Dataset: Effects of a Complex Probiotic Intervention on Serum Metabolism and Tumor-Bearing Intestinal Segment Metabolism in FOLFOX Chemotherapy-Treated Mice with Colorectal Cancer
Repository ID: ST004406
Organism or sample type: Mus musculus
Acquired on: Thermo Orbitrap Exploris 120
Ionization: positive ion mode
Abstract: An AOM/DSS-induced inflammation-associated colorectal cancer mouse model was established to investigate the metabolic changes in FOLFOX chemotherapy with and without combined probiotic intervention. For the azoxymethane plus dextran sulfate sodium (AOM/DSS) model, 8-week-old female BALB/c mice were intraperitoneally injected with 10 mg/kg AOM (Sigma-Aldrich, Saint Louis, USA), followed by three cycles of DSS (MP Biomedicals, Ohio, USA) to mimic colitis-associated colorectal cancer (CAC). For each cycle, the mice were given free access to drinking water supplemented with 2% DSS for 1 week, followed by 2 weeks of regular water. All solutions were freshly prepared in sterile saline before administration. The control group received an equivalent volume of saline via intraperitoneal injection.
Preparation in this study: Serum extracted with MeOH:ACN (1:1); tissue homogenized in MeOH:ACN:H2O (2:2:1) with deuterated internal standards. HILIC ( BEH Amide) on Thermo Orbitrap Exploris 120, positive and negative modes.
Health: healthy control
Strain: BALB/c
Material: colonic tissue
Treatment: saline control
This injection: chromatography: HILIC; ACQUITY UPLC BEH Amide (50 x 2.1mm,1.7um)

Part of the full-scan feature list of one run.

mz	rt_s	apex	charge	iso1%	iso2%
74.096	3	1.6e7	-	-	-
74.096	8	1.5e7	-	-	-
680.480	15	6.5e7	1	47	11
708.511	15	6.1e7	1	50	13
663.453	15	4.1e7	1	46	-
74.096	15	1.9e7	-	-	-
610.184	15	1.4e7	1	53	-
628.194	15	1.3e7	1	56	-
812.655	15	1.1e7	1	58	-
703.214	15	7.6e6	-	-	-
554.175	15	6.8e6	-	-	-
736.542	15	5.7e6	1	50	-
684.203	15	5.0e6	-	-	-
646.613	16	2.3e7	1	44	27
408.293	16	1.6e7	-	-	-
429.372	16	1.6e7	-	-	-
430.378	16	1.1e7	1	28	-
383.331	16	6.4e6	-	-	-
536.503	16	1.0e8	1	37	-
538.519	16	8.4e7	1	39	-
502.316	16	7.6e7	1	32	-
530.347	16	7.5e7	1	34	7
485.289	16	3.8e7	-	-	-
523.245	16	3.3e7	-	-	-
518.493	16	3.1e7	-	-	-
520.509	16	2.7e7	-	-	-
421.317	16	2.3e7	-	-	-
564.535	16	2.1e7	-	-	-
393.286	16	2.0e7	-	-	-
414.321	16	1.9e7	-	-	-
352.321	16	1.9e7	-	-	-
354.336	16	1.4e7	-	-	-
507.271	16	1.4e7	-	-	-
460.269	17	1.1e8	1	28	-
415.211	17	8.7e7	1	26	-
432.238	17	6.3e7	1	27	-
272.258	17	3.6e7	-	-	-
453.167	17	2.9e7	1	26	-
296.258	17	2.6e7	-	-	-
279.216	17	1.8e7	-	-	-
298.274	17	1.6e7	-	-	-
280.263	17	1.4e7	-	-	-
437.193	17	1.2e7	1	24	-
296.243	17	1.1e7	-	-	-
294.227	17	9.0e6	-	-	-
338.253	17	8.3e6	-	-	-
354.285	17	8.3e6	-	-	-
310.258	17	7.2e6	-	-	-
294.242	17	7.1e6	-	-	-
523.303	17	6.7e6	-	-	-
341.316	17	6.4e6	-	-	-
343.331	17	6.1e6	-	-	-
308.243	17	5.4e6	-	-	-
282.279	17	5.2e6	-	-	-
326.305	17	5.1e6	-	-	-
507.329	17	4.7e6	-	-	-
280.211	17	4.7e6	-	-	-
324.274	17	3.8e6	-	-	-
385.273	17	3.6e6	-	-	-
228.195	18	2.7e7	1	13	-
326.253	18	1.7e7	1	15	-
282.227	18	1.3e7	1	14	-
340.269	18	1.2e7	1	19	-
309.227	18	9.6e6	-	-	-
567.329	18	8.1e6	-	-	-
435.394	18	7.0e6	-	-	-
268.211	18	6.7e6	-	-	-
263.185	18	5.5e6	-	-	-
324.237	18	5.4e6	-	-	-
312.238	18	4.7e6	-	-	-
760.583	18	3.3e8	1	45	12
274.274	18	1.6e8	-	-	-
732.553	18	9.1e7	1	39	-
734.568	18	8.6e7	-	-	-
768.589	18	5.9e7	1	47	-
794.605	18	5.9e7	-	-	-
832.583	18	4.5e7	1	46	-
790.573	18	2.7e7	-	-	-
744.590	18	2.7e7	-	-	-
818.604	18	2.3e7	-	-	-
830.568	18	1.9e7	-	-	-
706.537	18	1.8e7	1	47	-
748.527	18	1.8e7	1	45	-
724.527	18	1.6e7	1	52	-
750.542	18	1.4e7	1	44	-
752.558	18	1.1e7	1	43	-
816.587	18	8.4e6	-	-	-
203.081	18	7.7e6	-	-	-
774.542	18	7.6e6	1	52	-
295.211	18	7.0e6	-	-	-
776.558	18	5.9e6	-	-	-
370.279	18	4.0e6	-	-	-
780.551	19	3.6e7	-	-	-
821.528	19	1.3e7	-	-	-
799.544	19	1.0e7	1	45	-
772.524	19	9.7e6	1	44	-
770.510	19	8.5e6	1	42	-
844.524	19	6.2e6	-	-	-
728.520	19	4.6e6	-	-	-
102.128	20	6.0e6	-	-	-
332.331	20	5.1e6	1	23	-
259.151	20	4.8e6	1	11	-
301.119	21	3.6e6	-	-	-
237.169	22	8.1e6	1	13	-
172.133	22	4.7e6	1	10	-
281.196	22	8.8e6	1	12	-
184.060	22	6.4e6	1	9	-
221.095	22	5.5e6	1	8	4
189.123	22	5.3e6	-	-	-
217.154	22	4.8e6	1	10	-
237.123	22	4.3e6	-	-	-
196.097	22	4.2e6	1	10	-
104.070	23	1.3e7	1	4	-
223.154	23	1.3e7	1	11	-
191.081	23	1.2e7	-	-	-
169.076	23	8.0e6	1	11	-
265.064	23	5.1e6	1	12	-
267.134	23	5.0e6	1	12	-
245.136	23	4.8e6	1	11	-
326.305	23	4.3e6	1	19	-
233.149	23	1.5e7	1	10	-
203.139	23	1.2e7	1	10	2
267.180	23	8.7e6	1	13	-
173.071	23	8.5e6	1	10	-
253.118	23	8.0e6	1	12	-
90.055	23	6.8e6	1	7	-
325.248	23	4.6e6	-	-	-
175.086	23	4.3e6	1	11	-
134.081	23	4.1e6	-	-	-
303.232	23	3.9e6	-	-	-
189.148	23	3.6e6	-	-	-
284.206	23	3.5e6	1	11	-
330.336	24	1.5e7	1	20	-
209.138	24	1.3e7	1	10	-
358.368	24	1.1e7	1	25	-
231.120	24	5.1e6	-	-	-
219.134	24	4.4e6	1	8	-
409.271	25	1.8e7	1	23	-
304.300	25	1.1e7	1	26	2
370.277	25	8.4e6	1	21	-
435.287	25	6.6e6	1	27	-
302.305	25	5.0e6	1	17	-
253.165	25	3.5e6	-	-	-
274.273	25	1.4e9	1	17	2
344.262	25	5.5e6	-	-	-
318.300	26	1.4e7	1	22	-
123.055	27	1.9e8	1	7	-
195.122	27	2.3e7	1	9	-
217.104	27	1.6e7	1	10	-
301.119	27	5.9e6	-	-	-
261.126	27	5.6e6	1	14	-
240.180	27	5.1e6	1	13	-
233.078	27	4.7e6	-	-	-
279.137	27	4.6e6	1	12	-
437.302	27	1.4e7	1	23	-
127.080	27	9.6e6	1	7	-
191.102	27	7.3e6	1	8	-
239.149	27	6.6e6	1	11	-
175.107	27	5.2e6	1	7	6
411.287	28	7.5e6	1	22	4
120.065	28	7.1e6	1	4	-
300.201	29	5.0e6	1	13	-
283.175	29	4.7e6	1	12	-
161.092	29	1.3e7	1	7	-
344.228	30	8.7e6	1	16	3
300.289	31	1.3e7	1	19	2
282.279	31	7.3e6	1	20	-
388.254	31	8.0e6	1	17	3
108.055	32	4.4e6	-	-	-
147.076	32	4.3e6	-	-	-
111.055	33	8.3e6	1	5	-
432.280	33	6.1e6	1	21	4
187.107	33	4.1e6	-	-	-
398.290	33	4.0e6	1	24	-
145.097	33	3.7e6	1	8	-
716.567	33	3.6e6	1	42	-
147.076	33	2.1e7	1	6	3
74.096	33	1.6e7	-	-	-
298.096	33	1.3e7	-	-	-
244.263	33	1.1e7	1	16	-
177.087	33	8.1e6	1	7	-
102.128	33	4.8e6	-	-	-
854.569	34	9.7e6	1	55	-
816.589	34	8.7e6	1	60	-
856.582	34	6.3e6	1	45	-
878.568	34	5.2e6	1	61	-
476.306	34	5.0e6	1	22	4
250.093	34	4.3e6	-	-	-
834.599	35	6.1e7	1	50	-
766.574	35	4.2e7	1	47	-
794.605	35	3.8e7	1	47	28
774.542	35	2.9e7	1	50	-
836.613	35	2.8e7	1	43	-
790.574	35	2.5e7	1	55	-
792.589	35	2.4e7	1	46	-
776.557	35	2.1e7	1	43	-
832.583	35	2.1e7	1	52	-
818.605	35	1.9e7	1	49	-
830.568	35	9.6e6	1	58	-
820.620	35	8.6e6	1	44	-
858.599	35	6.1e6	1	56	-
822.636	35	5.5e6	1	44	26
864.646	35	4.5e6	1	61	-
860.614	35	4.1e6	1	56	-
772.526	35	4.0e6	1	51	-
862.631	35	3.6e6	1	53	-
810.598	35	2.0e8	1	51	18
808.583	35	6.2e7	1	49	-
750.542	35	3.3e7	1	45	-
768.589	35	2.1e7	1	43	26
838.630	35	2.0e7	1	52	17
778.573	35	7.7e6	1	45	-
780.589	35	4.4e6	1	53	-
806.568	36	6.5e7	1	49	-
748.527	36	4.3e7	1	48	-
332.331	36	3.0e7	1	23	3
752.557	36	2.6e7	1	45	18
804.551	36	5.2e6	1	52	-
782.568	37	2.1e8	1	49	30
304.299	37	1.2e8	1	22	2
724.527	37	4.3e7	1	43	15
86.953	37	1.0e7	-	-	-
780.552	37	8.4e6	1	53	-
792.551	37	6.7e6	1	51	-
796.582	37	5.2e6	1	54	22
87.064	37	5.0e6	-	-	-
786.599	37	5.8e7	1	48	-
788.613	37	2.6e7	1	43	11
744.589	37	8.7e6	1	50	-
84.510	37	5.0e6	1	6	-
754.536	37	3.5e6	1	46	-
746.605	38	1.9e7	1	46	11
768.552	38	1.8e7	1	46	19
766.535	38	5.1e6	1	47	-
84.510	39	5.3e6	-	-	-
370.367	39	4.2e6	1	25	-
284.331	39	3.8e6	1	22	-
760.583	39	1.2e8	1	45	13
758.568	39	8.2e7	1	47	-
756.552	39	8.7e6	1	47	-
718.574	39	7.2e6	-	-	-
764.522	39	6.8e6	1	50	-
740.522	39	6.2e6	1	52	-
368.352	39	4.3e6	1	26	-
84.286	39	3.9e6	-	-	-
342.336	40	1.2e7	1	21	3
702.541	41	4.9e6	-	-	-
372.243	41	7.4e6	1	30	4
734.568	42	5.1e7	1	44	11
732.553	42	4.6e7	1	44	-
746.567	42	5.8e6	1	44	19
730.537	42	5.3e6	1	47	-
720.552	42	5.2e6	1	44	13
744.552	42	5.2e6	1	43	-
353.232	42	4.5e6	1	23	-
706.537	43	1.6e7	1	44	11
718.537	43	4.0e6	1	47	-
111.055	45	6.6e6	-	-	-
703.575	45	5.1e6	1	31	8
226.180	45	4.7e6	1	16	-
74.096	50	1.4e7	-	-	-
102.128	50	4.3e6	-	-	-
230.248	53	2.9e7	1	15	1
353.232	54	2.7e7	1	22	2
318.300	55	5.0e7	1	20	2
218.113	55	3.7e6	1	9	-
74.096	56	1.3e7	-	-	-
130.159	63	1.4e7	1	9	-
74.096	64	1.3e7	-	-	-
713.066	67	2.1e7	1	8	80
338.050	67	3.7e6	-	-	-
711.069	67	1.8e7	1	9	-
709.073	67	9.5e6	1	8	-
717.061	67	9.5e6	1	6	40
102.128	67	4.4e6	-	-	-
138.043	71	4.7e6	-	-	-
182.103	72	9.8e6	1	8	-
137.045	73	6.6e8	1	6	-
114.066	73	4.7e7	1	5	-
273.084	73	4.3e7	1	10	1
250.105	73	1.3e7	1	10	-
295.066	73	6.0e6	1	11	-
175.002	74	1.4e7	1	6	8
159.028	74	1.4e7	1	5	-
138.043	74	9.8e6	1	7	-
268.104	75	4.6e7	1	11	1
137.052	75	4.4e6	-	-	-
273.084	83	6.0e6	1	9	-
182.103	83	1.1e7	1	7	-
226.082	85	4.1e6	1	10	-
74.096	85	1.5e7	-	-	-
175.001	85	8.6e6	1	6	7
159.028	85	7.0e6	1	6	-
454.389	87	6.4e6	1	30	-
198.062	87	5.6e6	1	7	-
448.342	89	1.9e7	1	30	-
166.072	89	3.9e6	1	6	-
428.373	90	2.9e7	1	28	4
245.186	90	1.1e7	1	13	1
426.357	91	2.8e7	1	29	-
102.128	92	8.9e6	1	6	-
74.096	93	1.6e7	-	-	-
133.072	93	9.7e6	1	3	-
155.054	93	8.8e6	1	3	-
424.342	93	1.0e7	1	28	-
141.999	93	3.8e6	1	3	9
400.341	95	7.9e7	1	25	4
813.683	97	1.1e7	1	48	14
398.326	97	8.4e6	1	26	-
811.668	97	1.7e7	1	53	-
809.653	97	4.6e6	1	54	-
386.326	97	4.2e6	1	24	3
785.652	98	4.0e6	1	48	25
166.072	99	3.9e6	-	-	-
372.310	100	2.3e7	1	24	3
298.114	100	6.5e6	1	13	-
757.622	100	6.0e6	1	49	-
74.096	101	1.8e7	1	5	-
548.407	101	5.4e6	1	35	7
264.107	101	3.5e6	1	14	-
729.590	102	1.8e7	1	43	-
731.605	102	1.2e7	1	43	12
725.557	102	6.3e6	1	44	-
741.530	102	4.9e6	1	47	17
88.112	102	4.8e6	1	6	-
528.342	103	5.1e6	1	30	-
534.392	103	5.0e6	1	30	-
165.051	103	4.6e6	-	-	-
544.316	103	3.5e6	1	29	-
703.573	103	2.5e8	1	44	11
701.558	103	4.7e7	1	43	-
520.376	103	1.4e7	1	32	7
78.175	103	1.2e7	-	-	-
102.128	103	5.8e6	-	-	-
78.287	103	5.2e6	-	-	-
570.354	103	3.7e6	1	33	-
508.375	104	3.5e7	1	27	5
155.174	104	1.6e7	1	6	-
530.359	104	3.5e6	1	33	-
568.339	105	2.2e7	1	32	-
146.117	105	1.4e7	1	9	-
689.558	105	8.5e6	1	43	9
231.170	105	4.1e6	1	14	-
506.359	105	3.0e8	1	28	-
544.339	105	3.0e7	1	33	-
985.697	105	1.9e7	1	61	23
675.543	105	1.2e7	1	41	9
279.079	105	4.5e6	1	12	-
971.681	105	4.3e6	1	51	-
147.091	105	4.2e6	1	12	-
492.344	106	2.7e7	1	27	-
494.360	106	2.1e7	1	28	-
490.329	106	1.2e7	1	32	-
969.665	106	6.2e6	1	57	-
504.344	107	4.7e7	1	30	-
929.633	107	1.5e7	1	47	-
488.312	107	1.0e7	1	33	-
983.683	107	4.1e6	1	54	-
466.329	107	1.9e8	1	26	4
959.682	107	6.3e7	1	55	17
943.650	107	2.8e7	1	54	-
502.326	107	1.3e7	1	26	-
518.300	107	1.2e7	1	24	8
526.292	107	6.0e6	1	27	-
480.343	108	1.5e9	1	27	5
464.312	108	6.3e8	1	26	-
927.618	108	2.3e7	1	46	-
917.634	108	1.9e7	1	49	15
486.295	108	1.2e7	1	29	-
502.269	108	7.5e6	1	31	-
478.329	109	5.1e7	1	27	-
520.339	109	1.5e7	1	33	-
925.602	109	3.5e6	1	49	-
901.603	109	4.1e7	1	50	30
915.618	109	3.9e6	1	46	-
462.297	110	5.7e7	1	26	-
450.297	110	7.3e6	1	25	-
889.602	110	4.5e6	1	54	14
438.297	111	1.2e9	1	24	4
452.313	111	9.9e7	1	25	3
875.587	111	9.5e7	1	46	13
460.279	111	2.1e7	1	24	-
592.469	111	1.8e7	1	39	10
476.253	111	1.5e7	1	25	8
899.587	111	8.6e6	1	48	-
97.288	111	3.9e6	-	-	-
436.282	111	1.9e7	1	24	-
719.569	111	1.2e7	1	38	-
550.386	111	1.1e7	1	30	-
961.660	111	1.0e7	1	55	21
590.453	111	9.9e6	1	35	-
578.454	111	6.0e6	1	31	11
566.454	111	6.0e6	1	31	-
861.572	111	5.3e6	1	52	-
717.553	111	4.4e6	1	45	-
538.386	111	3.9e6	1	25	-
524.370	112	4.0e8	1	29	5
424.282	112	4.1e7	1	23	3
564.438	112	3.5e7	1	30	-
721.584	112	1.4e7	1	45	13
